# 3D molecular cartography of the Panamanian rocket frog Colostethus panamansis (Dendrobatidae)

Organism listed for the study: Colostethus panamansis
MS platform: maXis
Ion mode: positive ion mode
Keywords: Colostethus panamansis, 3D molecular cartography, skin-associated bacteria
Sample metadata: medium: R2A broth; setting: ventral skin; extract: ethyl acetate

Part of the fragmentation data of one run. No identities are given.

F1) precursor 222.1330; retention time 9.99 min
191.015 100
120.092 76
169.051 37
209.031 35
135.101 30
181.111 29
178.986 25
103.065 23
139.100 23
207.050 21
163.146 20
121.091 17
208.993 17
95.096 17
210.027 16
151.067 16
141.943 15
188.986 14

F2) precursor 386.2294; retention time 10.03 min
214.199 100
154.173 29
215.203 16
196.189 12
172.183 7
155.175 6

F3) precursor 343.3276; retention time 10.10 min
240.256 100
211.124 24
141.111 14
251.191 8
261.067 8
241.266 8
215.068 8
250.145 8
212.085 8
185.111 8
172.017 7
156.026 7
215.150 7
136.092 7
166.181 7
134.054 7
126.069 7
309.245 6
135.091 6
151.073 6
211.049 6
150.068 6
297.151 6
219.082 6
136.127 6
137.069 6
173.084 6
110.070 6

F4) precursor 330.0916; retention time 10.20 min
136.073 100
98.992 19
202.105 15
137.080 11
133.113 11
251.221 11
211.148 10
268.176 9
160.105 9
121.110 9
157.097 9
115.122 8
111.129 8
215.201 8
246.172 8
151.131 8
178.070 8
186.145 7
225.067 7
169.112 7
95.098 7
137.050 7
144.115 7
157.118 7
266.130 7
284.180 7
111.023 7
161.982 7

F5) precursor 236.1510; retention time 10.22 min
120.091 100
103.061 17
121.095 15
191.096 9
131.061 8
173.107 8
142.089 8
125.029 7
166.107 7
194.145 7
107.097 7
144.107 7
219.058 6
170.106 6
192.937 6
107.072 5

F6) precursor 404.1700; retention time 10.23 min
136.074 100
98.995 21
213.032 16
283.294 13
362.193 11
198.162 9
187.969 9
343.795 9
127.094 9
132.041 9
188.168 8
201.106 8
143.105 8
225.070 8
299.126 8
113.073 8
220.096 7
302.042 7
180.916 7
264.120 7
115.096 7
149.011 7
153.020 7
198.099 7
333.327 7
130.002 7
388.075 7
138.036 7

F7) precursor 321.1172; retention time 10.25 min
247.109 100
303.105 53
248.112 22
275.107 14
321.116 9
257.094 5
304.112 5

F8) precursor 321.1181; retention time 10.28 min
247.110 100
303.104 86
248.118 32
304.107 24
275.100 19
219.112 10
257.098 7
303.058 7
221.211 6
183.090 6
129.073 6
182.127 6
163.061 5
305.110 5
319.179 5
189.149 5
111.088 5
309.175 5
121.071 5
207.098 5
303.231 5
303.283 5
281.180 5
148.891 5
277.169 4
261.175 4
120.101 4
212.120 4

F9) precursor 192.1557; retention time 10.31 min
119.060 100
135.054 25
192.156 22
175.072 10
103.134 9
117.080 9
134.083 9
121.077 8
165.038 8
138.098 7
109.075 7
122.108 7
100.081 7
134.104 7
120.059 6
148.100 6
136.055 6
168.969 6
175.156 6
145.113 6
107.057 5

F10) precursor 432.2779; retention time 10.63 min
119.096 100
135.092 43
107.097 42
108.097 8
156.090 8
120.093 7
165.113 6
387.231 6
103.133 6
429.314 6
205.120 6
182.143 5
133.075 5
170.098 5
165.152 5
415.256 5
132.101 5
173.088 5
231.052 5
136.074 4
294.169 4
121.085 4
200.103 4
225.060 4
278.261 4
312.318 4
285.193 4
331.154 4

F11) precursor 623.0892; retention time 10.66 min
623.089 100
540.056 89
478.035 40
394.005 29
558.071 29
476.037 25
456.033 19
414.014 17
416.011 14
331.986 14
541.060 13
351.995 13
458.026 8
289.969 7
479.035 7
353.990 7
396.006 5
290.954 5
291.968 5
374.000 5
287.974 5
333.979 4
126.003 4
559.066 4
392.012 4

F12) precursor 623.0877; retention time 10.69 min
623.091 100
540.056 91
558.068 31
478.035 31
394.006 23
476.039 22
456.027 15
414.014 13
541.062 12
416.010 12
331.982 10
351.994 9
289.974 7
333.980 6
353.988 5
290.956 5
392.010 5
269.960 4
373.996 4
559.066 4
458.030 4
332.975 4
396.005 4

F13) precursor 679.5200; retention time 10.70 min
679.519 100
677.374 7
243.151 6
330.086 5
677.506 5
385.215 5
642.078 5
175.096 4
536.521 4
353.259 4
329.100 4
190.070 4
333.234 4
110.115 4
256.070 4
142.057 4
341.194 4
337.265 4
411.303 4
353.208 4
372.116 4
173.109 4
193.101 4
201.033 4
156.060 4
535.236 4
231.132 3
459.095 3

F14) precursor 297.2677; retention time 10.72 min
192.157 100
283.053 38
193.156 27
281.075 16
135.099 15
179.083 15
166.172 14
267.024 11
150.085 11
149.116 10
138.065 10
95.098 10
261.156 9
279.259 9
205.212 8
183.131 8
209.112 8
107.095 8
243.226 8
295.211 7
181.149 7
110.029 7
142.955 7
284.053 7
280.263 7
297.272 6
147.133 6
152.083 6

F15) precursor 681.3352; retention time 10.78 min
681.335 100
679.520 30
635.323 21
351.242 17
591.338 15
546.321 13
678.514 10
197.132 8
152.069 7
325.224 7
171.128 7
369.242 7
315.183 7
636.320 7
543.314 7
589.313 7
337.269 6
368.177 6
368.345 6
223.117 6
353.225 6
265.186 6
379.263 6
367.219 6
611.342 6
233.064 6
353.178 6
389.137 5

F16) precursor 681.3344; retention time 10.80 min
681.339 100
591.324 18
679.519 15
678.516 11
545.331 10
226.180 9
589.303 7
364.148 7
337.270 7
369.257 7
437.233 6
152.061 6
367.219 6
432.177 6
123.056 5
307.205 5
365.190 5
481.405 5
614.341 5
184.107 5
236.111 5
592.334 5
184.064 5
353.114 5
398.136 5
189.186 5
287.150 5
340.183 5

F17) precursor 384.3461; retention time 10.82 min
226.202 100
163.166 17
123.128 14
227.203 13
180.192 12
198.205 12
366.320 11
208.190 9
150.069 9
245.202 8
181.192 7
384.344 7
181.177 6
120.096 6
97.073 6
109.109 6
95.095 6
106.079 5
131.118 5
310.265 4
278.208 4
121.111 4
107.097 4
102.102 4

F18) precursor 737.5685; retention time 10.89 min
737.570 100
381.237 15
95.094 9
323.224 8
137.068 7
735.535 7
269.166 7
282.186 7
647.308 6
167.045 6
267.221 6
170.062 6
309.183 6
390.188 6
149.035 6
259.192 6
622.312 6
552.292 6
369.261 6
620.254 6
253.122 6
183.098 5
187.123 5
327.167 5
457.416 5
304.101 5
382.193 5
170.150 5

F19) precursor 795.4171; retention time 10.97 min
795.418 100
437.233 11
381.231 10
319.243 6
705.396 6
164.939 5
245.139 5
537.370 5
267.186 5
440.662 5
450.304 5
368.179 5
392.311 5
494.418 5
447.255 4
248.137 4
120.086 4
508.222 4
437.095 4
415.189 4
470.389 4
471.212 4
674.586 4
333.209 4
501.322 4
235.105 4
706.426 4
704.401 4

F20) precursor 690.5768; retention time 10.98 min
549.541 100
550.542 34
551.548 33
325.230 17
547.521 11
462.358 10
548.532 10
385.212 9
587.321 9
135.126 9
237.243 9
361.200 9
219.229 9
131.042 8
255.112 8
364.151 7
142.044 7
431.171 7
335.256 7
131.021 7
375.341 7
438.220 7
333.236 7
357.192 7
387.231 7
174.990 6
468.287 6
177.102 6

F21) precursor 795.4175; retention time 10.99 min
795.414 100
705.420 13
286.211 4
255.167 4
438.088 4
383.202 3
307.259 3
177.095 3
408.327 3
479.418 3
292.052 3
311.170 3
339.910 3
707.408 3
188.979 3
635.081 3
501.196 3
139.127 3
459.202 3
526.378 3
381.196 3
737.484 3
521.703 3
738.958 3
114.051 3
209.167 3
355.111 3
400.277 3

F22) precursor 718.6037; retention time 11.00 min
577.568 100
578.576 64
575.555 38
265.277 22
576.560 21
95.098 17
111.128 14
212.184 12
403.219 11
281.170 10
239.264 10
321.276 10
379.133 10
164.936 9
263.026 9
254.291 8
463.301 8
308.322 8
311.126 7
265.204 7
292.229 7
327.246 7
130.082 7
341.236 7
135.129 7
138.152 7
179.063 7
205.131 7

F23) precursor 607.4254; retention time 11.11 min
607.432 100
494.326 82
381.232 42
307.216 41
363.219 27
495.344 20
321.265 16
252.046 11
496.362 10
351.243 10
215.162 9
277.238 9
243.185 8
295.712 8
335.222 8
241.142 8
287.185 8
239.160 7
122.072 7
263.977 7
174.069 7
307.260 7
387.302 7
605.429 7
159.131 7
213.133 7
313.149 7
337.021 7

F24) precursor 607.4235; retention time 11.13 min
607.425 100
494.330 28
605.498 18
335.224 13
381.234 13
363.221 13
307.212 12
495.334 6
448.324 6
320.263 6
352.080 5
195.120 5
511.268 5
279.186 5
303.247 5
323.280 5
170.055 5
285.008 5
95.092 5
438.925 5
308.229 4
371.151 4
261.126 4
145.002 4
195.084 4
361.266 4
564.342 4
293.162 4

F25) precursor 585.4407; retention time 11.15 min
212.182 100
184.185 63
245.210 31
341.237 28
342.244 19
213.189 18
307.220 15
215.159 15
319.251 13
583.333 13
558.063 12
102.061 12
583.427 11
197.148 10
243.156 9
241.159 8
305.272 7
194.118 7
246.214 7
225.145 7
451.322 7
247.125 7
97.053 7
151.157 7
182.107 7
227.185 7
406.323 7
548.304 7

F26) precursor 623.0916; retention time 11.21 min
540.057 100
623.091 99
478.032 36
558.066 36
394.007 28
476.042 26
456.031 23
331.984 18
416.011 16
414.015 15
541.061 12
269.964 7
289.969 7
287.976 7
351.992 6
458.026 6
291.966 6
479.029 5
412.027 5
329.989 5
290.954 5
496.047 5
494.053 4
392.012 4
353.989 4
311.975 4
126.002 4
373.998 4

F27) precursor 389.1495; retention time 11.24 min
225.065 100
223.083 40
299.090 32
226.066 29
167.072 12
281.076 12
283.052 10
227.047 8
207.047 8
224.087 7
300.086 7
149.059 6
267.035 5
228.049 4

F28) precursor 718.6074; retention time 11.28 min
577.571 100
578.575 30
575.552 24
576.563 14
579.582 10
239.254 9
123.128 9
265.281 8
339.330 7
135.132 7
294.306 7
476.385 6
247.262 5
321.262 5
403.221 5
409.261 4
407.303 4
477.367 4
308.327 4

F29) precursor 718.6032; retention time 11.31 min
577.570 100
578.572 39
575.554 29
579.575 14
576.559 12
239.259 11
109.113 8
265.281 7
308.325 6
407.307 6
342.245 5
266.144 4
405.313 4
562.210 4

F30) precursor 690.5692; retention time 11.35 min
549.542 100
551.549 38
550.538 31
239.260 16
548.507 8
211.106 8
552.550 8
240.270 7
421.269 7
203.120 6
127.156 6
135.135 6
325.307 6
142.958 6
167.156 5
151.158 5
196.092 5
268.291 5
331.153 5
335.269 5
468.206 5
485.087 5
478.233 5
393.326 4
295.311 4
368.183 4
646.272 4
392.306 4

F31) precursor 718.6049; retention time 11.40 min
577.574 100
578.576 47
575.559 28
576.560 13
265.280 12
391.324 9
308.323 9
353.261 7
401.227 7
165.175 6
107.098 6
95.098 6
254.127 5
325.299 5
340.326 5
579.584 5
239.261 5
97.108 4
344.155 4
101.081 4
407.325 4
212.181 4
132.076 4
240.266 4

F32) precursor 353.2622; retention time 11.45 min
353.265 100
175.101 93
173.122 22
189.118 22
147.106 20
183.113 14
219.100 13
306.157 12
309.173 12
310.173 11
168.113 8
109.109 7
183.076 7
273.146 7
148.108 7
185.120 7
237.136 6
112.087 6
236.168 6
165.134 6
335.151 6
159.103 6
157.093 5
163.097 5
178.098 5
212.223 5
194.092 5
173.099 5

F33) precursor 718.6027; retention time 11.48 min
577.572 100
578.577 43
575.564 33
391.318 29
576.561 27
579.585 10
353.264 8
282.305 7
205.104 7
239.265 7
339.321 6
265.275 6
308.328 6
375.302 6
385.213 5
121.110 5
161.146 5
321.274 5
580.569 5
443.294 4
454.339 4
96.096 4

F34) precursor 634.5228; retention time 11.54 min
634.523 100
319.254 19
291.268 7
337.135 7
139.049 7
631.530 6
181.082 6
321.269 6
266.195 6
191.124 5
391.318 5
185.080 5
227.198 5
491.330 5
632.532 4
166.079 4
336.085 4
98.994 4
441.304 4
457.212 4
165.106 4
205.125 4
257.160 4
224.113 4
265.286 4
380.248 4
407.305 4
195.085 4

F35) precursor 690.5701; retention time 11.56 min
549.539 100
551.557 38
550.540 36
391.325 17
547.519 14
95.097 10
239.256 10
280.294 10
552.562 9
211.101 8
135.128 6
331.165 6
153.068 6
376.269 5
485.074 5
373.362 5
325.303 5
219.245 5
379.272 5
548.543 5
237.244 5
421.271 5
294.295 5
257.172 4
313.304 4
268.042 4
207.088 4
321.272 4

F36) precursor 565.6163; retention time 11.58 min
282.306 100
310.340 62
309.351 23
283.303 22
311.343 19
299.330 16
565.613 13
327.365 10
267.132 9
563.421 8
281.320 7
326.184 7
477.264 7
563.348 6
284.294 6
107.061 6
211.153 6
563.487 6
206.014 5
279.122 5
321.260 5
153.067 5
175.010 5
251.154 5
198.141 5
208.024 5
522.390 5
115.082 4

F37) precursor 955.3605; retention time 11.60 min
554.058 100
555.063 28
955.366 22
103.090 11
951.725 8
686.140 7
147.115 7
939.879 7
234.995 6
221.106 6
314.221 6
637.223 5
285.155 5
610.142 5
197.099 5
318.013 5
550.286 5
644.998 5
556.064 5
642.249 5
953.148 5
234.035 5
137.066 5
345.275 5
405.235 5
472.199 5
753.438 5
631.247 5

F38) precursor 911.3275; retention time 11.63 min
554.060 100
911.335 17
909.486 12
686.154 11
103.084 7
555.062 7
556.044 6
642.124 6
274.183 5
486.416 5
581.336 5
599.064 5
559.567 5
117.103 5
135.046 5
277.178 5
181.099 4
483.419 4
489.333 4
507.415 4
735.492 4

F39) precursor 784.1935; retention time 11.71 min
784.191 100
286.188 12
169.100 9
556.063 8
186.096 8
781.440 8
237.126 7
486.380 7
246.130 6
229.126 6
97.028 6
225.200 6
259.111 6
305.261 6
429.274 6
141.057 6
184.094 6
169.066 5
483.345 5
480.227 5
374.082 5
184.128 5
386.224 5
781.621 5
177.115 5
559.434 5
185.103 5
358.193 5

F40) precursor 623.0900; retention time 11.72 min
623.091 100
540.057 88
478.036 37
558.066 30
394.008 21
476.037 20
456.030 17
416.011 15
541.062 11
331.986 9
289.969 8
414.018 6
458.027 6
351.991 5
311.973 5
329.987 5
559.075 4
245.959 4
126.001 4
350.002 4
353.986 4
412.026 4
287.972 4
374.000 4
352.980 4
333.980 4
269.962 4
288.957 4

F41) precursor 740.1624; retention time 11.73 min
740.163 100
242.156 27
185.097 12
697.534 10
125.065 10
164.020 9
200.122 8
170.113 8
141.064 8
599.548 7
120.974 7
737.561 5
422.363 5
413.237 5
202.145 4
577.589 4
305.275 4
737.399 4
261.167 4
603.590 4
422.256 4
97.106 4
269.059 4
738.564 4
564.310 4
155.086 4
291.161 3
458.279 3

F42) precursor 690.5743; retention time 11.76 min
549.538 100
551.556 46
550.546 35
554.056 28
239.262 16
552.559 15
547.529 15
280.293 12
311.286 9
485.094 7
239.115 7
133.085 7
391.329 6
219.230 6
315.193 6
109.109 6
111.088 6
211.108 6
121.111 6
554.004 6
237.169 5
687.492 5
102.135 5
553.557 5
209.103 5
282.313 5
313.307 5
180.064 5

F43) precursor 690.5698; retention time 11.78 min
549.540 100
551.551 41
550.537 39
547.519 15
239.258 9
313.301 9
311.286 8
237.242 8
454.337 7
109.110 6
401.256 6
111.127 6
280.288 5
389.367 5
121.110 5
331.138 5
688.460 5
261.166 5
107.095 5
688.552 5
325.150 5
469.012 5
554.056 4
321.235 4
323.174 4
365.254 4

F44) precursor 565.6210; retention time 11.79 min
282.306 100
310.339 99
299.334 24
283.307 20
311.339 19
281.320 18
327.366 13
312.343 8
309.361 7
477.250 7
563.430 6
562.447 5
328.362 5
359.258 4
314.083 4
312.026 4
234.034 4
263.155 4
284.308 4

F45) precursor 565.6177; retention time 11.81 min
310.340 100
282.305 91
299.338 23
327.368 15
309.358 14
281.324 11
283.311 11
300.343 8
311.337 8
563.459 7
565.612 7
310.266 6
520.316 5
477.255 5
328.366 4

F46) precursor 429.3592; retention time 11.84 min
429.359 100
336.355 12
319.336 10
427.335 10
182.144 9
221.191 7
337.361 7
301.312 6
306.176 6
167.114 6
427.281 6
143.049 6
427.371 5
155.037 5
232.237 5
298.181 5
175.155 5
371.313 5
387.237 5
368.208 5
173.093 5
211.187 4
208.115 4
255.193 4
135.090 4
303.108 4
413.332 4
193.206 4

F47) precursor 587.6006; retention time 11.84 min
587.601 100
305.275 17
558.079 13
199.087 8
258.225 7
585.240 7
376.229 7
318.006 6
123.053 6
351.196 6
181.138 6
530.524 6
325.179 6
138.065 6
165.061 5
302.121 5
349.161 5
584.452 5
285.172 5
209.137 5
156.101 5
544.486 5
409.172 5
308.044 5
279.296 5
313.137 5
359.241 5
142.065 4

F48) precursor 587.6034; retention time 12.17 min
587.603 100
584.437 11
191.136 7
197.097 7
285.154 7
305.267 6
120.113 6
291.123 6
177.121 5
543.377 5
583.961 5
173.099 4
277.125 4
253.079 4
347.319 4
179.085 4
185.127 4
237.179 4
208.167 4
373.124 4
470.278 4
194.059 4
349.169 4
107.090 4
229.101 4
248.192 4
552.096 4
490.498 3

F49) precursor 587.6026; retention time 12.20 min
587.604 100
250.200 15
584.327 7
583.958 7
190.008 7
211.108 7
525.143 6
558.056 6
173.077 5
239.141 5
123.090 5
584.481 5
124.097 5
200.176 5
233.176 5
112.094 5
471.403 5
187.169 4
352.974 4
207.122 4
559.060 4
163.127 4
434.000 4
175.151 4
269.216 4
216.116 4
177.076 4
429.229 4

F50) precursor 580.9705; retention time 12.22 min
579.249 100
518.334 89
323.171 88
237.136 76
299.331 76
117.102 75
175.049 72
189.143 70
233.197 70
313.218 66
139.084 65
181.112 65
579.378 65
291.238 63
472.118 62
234.907 61
389.290 61
399.316 58
493.054 57
579.468 57
167.157 56
533.237 55
577.406 55
546.419 54
307.201 54
317.225 54
267.146 53
458.463 53

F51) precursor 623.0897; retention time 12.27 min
623.089 100
540.058 86
478.034 42
558.070 30
456.029 24
476.040 19
394.008 17
541.060 14
414.012 13
351.995 10
416.012 10
331.985 9
396.002 8
353.995 7
458.027 7
309.980 6
333.981 6
287.975 5
289.967 5
479.040 5
290.958 4
311.975 4
204.993 4
291.958 3
311.028 3
